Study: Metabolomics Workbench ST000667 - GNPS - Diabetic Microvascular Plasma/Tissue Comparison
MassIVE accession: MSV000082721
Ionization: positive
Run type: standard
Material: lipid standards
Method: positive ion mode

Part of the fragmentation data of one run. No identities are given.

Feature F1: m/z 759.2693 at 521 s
TALL (over 20%) | 221.0853 / 281.0528 / 282.0533 / 299.0633 / 341.0195 / 342.0209 / 355.0715 / 356.0726 / 415.0387 / 416.0392 / 429.0909 / 430.0918 / 503.1093 / 504.1100
MEDIUM (5 to 20%) | 147.0666 / 207.0331 / 222.0863 / 300.0635 / 326.9673 / 359.0298 / 742.1962 / 756.7891

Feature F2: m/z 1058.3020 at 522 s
TALL (over 20%) | 341.0185 / 355.0704 / 356.0707 / 357.0681 / 371.1016 / 372.1017 / 373.0999 / 429.0885 / 430.0896 / 431.0868 / 445.1200 / 446.1206 / 447.1189
MEDIUM (5 to 20%) | 266.9990 / 281.0511 / 297.0827 / 342.0190 / 343.0159 / 503.1055 / 505.1056 / 519.1378 / 521.1370

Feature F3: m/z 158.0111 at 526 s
TALL (over 20%) | 56.9689 / 98.9774 / 98.9826 / 158.0130
MEDIUM (5 to 20%) | 54.9891 / 54.9964 / 57.9370 / 116.9441 / 139.9655

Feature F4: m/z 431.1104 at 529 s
TALL (over 20%) | 195.0363 / 237.0834
MEDIUM (5 to 20%) | 116.9677 / 431.1146
SHORT (up to 5%) | 134.9794

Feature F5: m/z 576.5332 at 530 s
TALL (over 20%) | 149.0600 / 167.0692 / 447.3795 / 503.4460 / 576.5359
MEDIUM (5 to 20%) | 107.0489 / 163.1094 / 479.3876 / 480.8091 / 552.5907 / 559.3840 / 559.4990
SHORT (up to 5%) | 177.1122 / 205.1228 / 219.1835 / 523.2778 / 559.4728

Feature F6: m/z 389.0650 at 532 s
TALL (over 20%) | 116.9678 / 195.0358 / 371.0546
MEDIUM (5 to 20%) | 389.0649
SHORT (up to 5%) | 134.9783 / 152.9892 / 329.0076

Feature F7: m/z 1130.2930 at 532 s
TALL (over 20%) | 1130.2937
MEDIUM (5 to 20%) | 355.0690 / 371.1016 / 429.0877 / 445.1202
SHORT (up to 5%) | 266.9991 / 281.0502 / 297.0828 / 299.0630 / 341.0175 / 503.1081 / 519.1407

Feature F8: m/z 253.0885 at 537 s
TALL (over 20%) | 59.0628 / 116.9681 / 195.0359
MEDIUM (5 to 20%) | 134.9790 / 253.0903
SHORT (up to 5%) | 88.9379 / 114.9510 / 152.9884

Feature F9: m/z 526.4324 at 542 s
TALL (over 20%) | 327.2022 / 526.4307
MEDIUM (5 to 20%) | 133.0858 / 177.1070 / 283.1778 / 491.3559 / 497.6672 / 509.3797 / 509.3907 / 509.4088 / 509.4609 / 509.4958
SHORT (up to 5%) | 59.0621 / 89.0654 / 239.1472 / 405.9614 / 491.3918

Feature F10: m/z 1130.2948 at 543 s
TALL (over 20%) | 371.1020 / 1130.2939
MEDIUM (5 to 20%) | 355.0707 / 429.0889 / 445.1204
SHORT (up to 5%) | 223.0637 / 266.9993 / 281.0509 / 297.0828 / 299.0615 / 341.0179 / 359.0278 / 415.0365 / 503.1080 / 519.1389 / 593.1580 / 1126.6648

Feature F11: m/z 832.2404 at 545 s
TALL (over 20%) | 221.0845 / 281.0513 / 355.0695 / 429.0884 / 503.1070 / 832.2371
MEDIUM (5 to 20%) | 266.9994 / 295.1032 / 299.0621 / 341.0183 / 400.9844 / 415.0366 / 489.0540 / 577.1259 / 815.2135 / 829.5607
SHORT (up to 5%) | 147.0658 / 207.0322 / 239.0951 / 326.9660 / 359.0285 / 369.1219

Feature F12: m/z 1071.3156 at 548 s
TALL (over 20%) | 341.0114 / 371.0993 / 372.1058 / 1071.3087
MEDIUM (5 to 20%) | 281.0512 / 355.0792 / 356.0641 / 371.1312 / 429.0912 / 430.0994 / 445.1267 / 446.1124 / 520.1325 / 1011.1130
SHORT (up to 5%) | 161.0902 / 299.0636 / 342.0275 / 355.1039 / 876.9996 / 929.4874

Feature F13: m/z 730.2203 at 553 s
TALL (over 20%) | 223.0641 / 266.9998 / 281.0504 / 297.0815 / 341.0197 / 355.0693 / 371.1011 / 429.0885 / 445.1197 / 730.2198
MEDIUM (5 to 20%) | 207.0321 / 225.0436 / 299.0633 / 359.0283 / 503.1080
SHORT (up to 5%) | 221.0817 / 268.9792 / 295.1024 / 415.0308 / 489.0427 / 519.1432 / 577.1111

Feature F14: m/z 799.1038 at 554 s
TALL (over 20%) | 217.0179 / 411.0465 / 605.0753
MEDIUM (5 to 20%) | 799.1049
SHORT (up to 5%) | 393.0374 / 587.0627

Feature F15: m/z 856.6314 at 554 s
TALL (over 20%) | 761.5051 / 773.5449 / 791.5481 / 821.6003 / 856.6371
MEDIUM (5 to 20%) | 521.2549 / 680.6133 / 779.5229 / 809.5585 / 820.4784
SHORT (up to 5%) | 692.7839 / 761.4567 / 763.5021 / 796.4155 / 796.4752 / 796.5580 / 796.5947 / 838.4061 / 839.4342 / 839.5905 / 839.6223 / 839.7164

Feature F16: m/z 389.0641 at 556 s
TALL (over 20%) | 116.9681 / 195.0361 / 371.0543
MEDIUM (5 to 20%) | 389.0666
SHORT (up to 5%) | 134.9792

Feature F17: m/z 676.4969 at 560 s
TALL (over 20%) | 641.6302
MEDIUM (5 to 20%) | 360.3528 / 361.3564 / 640.6285
SHORT (up to 5%) | 659.6400

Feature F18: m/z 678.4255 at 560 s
TALL (over 20%) | 642.6302 / 643.6371
MEDIUM (5 to 20%) | 360.3512 / 361.3565 / 362.3563 / 641.6317
SHORT (up to 5%) | 363.3619 / 661.6544

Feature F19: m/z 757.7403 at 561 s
TALL (over 20%) | 100.1130 / 337.2422 / 338.2427 / 697.5867 / 757.7374
MEDIUM (5 to 20%) | 355.2483 / 356.2566 / 398.3046 / 416.3083 / 696.5734 / 715.5797
SHORT (up to 5%) | 353.2622 / 636.5213 / 637.5549 / 696.5851 / 696.6010 / 699.5147 / 715.6346

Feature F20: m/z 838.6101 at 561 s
TALL (over 20%) | 778.5891 / 838.6198
MEDIUM (5 to 20%) | 419.2472 / 680.6266 / 761.4933 / 761.5190
SHORT (up to 5%) | 498.2996 / 627.0093 / 773.5412 / 779.5787 / 791.5359 / 791.5706

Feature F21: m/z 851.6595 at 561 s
TALL (over 20%) | 195.0368 / 547.3347 / 791.5502 / 800.6304 / 816.6731 / 818.6321 / 834.6625 / 851.6555
MEDIUM (5 to 20%) | 116.9670 / 296.0675 / 310.0481 / 680.6205 / 681.6223 / 773.5476 / 816.6339 / 818.6799
SHORT (up to 5%) | 564.3436 / 800.6611

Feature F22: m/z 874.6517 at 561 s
TALL (over 20%) | 217.0181 / 680.6203 / 874.6481

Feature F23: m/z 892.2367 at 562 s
TALL (over 20%) | 892.2466
MEDIUM (5 to 20%) | 221.0762 / 281.0450 / 355.0634 / 355.0808 / 429.0946 / 503.1108 / 680.6205
SHORT (up to 5%) | 217.0218 / 295.1012 / 341.0171 / 429.0699 / 464.1990

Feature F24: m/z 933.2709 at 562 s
TALL (over 20%) | 933.2807
MEDIUM (5 to 20%) | 59.0608 / 59.0658 / 913.6319

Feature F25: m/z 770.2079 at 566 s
TALL (over 20%) | 223.0623 / 281.0497 / 282.0572 / 299.0640 / 341.0157 / 355.0697 / 356.0743 / 357.0705 / 358.0692 / 371.1026 / 372.1039 / 373.1001 / 374.1068 / 429.0827 / 430.0910 / 431.0815 / 445.1192
MEDIUM (5 to 20%) | 224.0678 / 283.0446 / 297.0856 / 298.0801 / 375.1020

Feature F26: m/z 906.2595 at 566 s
TALL (over 20%) | 341.0187 / 355.0704 / 429.0883 / 906.2568
MEDIUM (5 to 20%) | 221.0847 / 281.0516 / 295.1036 / 359.0287 / 415.0370 / 503.1074 / 889.2328
SHORT (up to 5%) | 147.0655 / 207.0327 / 225.0431 / 266.9992 / 299.0623 / 369.1225 / 400.9850 / 489.0551 / 577.1267 / 651.1457 / 903.3441

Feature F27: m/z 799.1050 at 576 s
TALL (over 20%) | 217.0176 / 411.0465 / 605.0759
MEDIUM (5 to 20%) | 799.1039
SHORT (up to 5%) | 393.0333 / 587.0640

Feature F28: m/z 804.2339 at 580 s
TALL (over 20%) | 223.0620 / 281.0513 / 341.0177 / 355.0693 / 371.0993 / 429.0891 / 445.1164 / 804.2360
MEDIUM (5 to 20%) | 266.9982 / 297.0829 / 299.0595 / 359.0339 / 500.6954 / 503.1028 / 519.1297 / 744.4588
SHORT (up to 5%) | 207.0308 / 268.9848 / 415.0399 / 683.8815

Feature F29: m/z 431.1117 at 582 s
TALL (over 20%) | 116.9684 / 195.0353 / 237.0810
MEDIUM (5 to 20%) | 134.9761 / 431.1059
SHORT (up to 5%) | 152.9843 / 237.1196 / 262.9602 / 310.8941 / 371.0628

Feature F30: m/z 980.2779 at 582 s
TALL (over 20%) | 281.0513 / 355.0700 / 429.0884 / 503.1073 / 980.2742
MEDIUM (5 to 20%) | 221.0844 / 295.1036 / 299.0622 / 341.0183 / 369.1226 / 415.0374 / 963.2516 / 977.1309
SHORT (up to 5%) | 147.0655 / 207.0325 / 225.0426 / 266.9994 / 359.0290 / 400.9845 / 489.0562 / 577.1249 / 725.1625
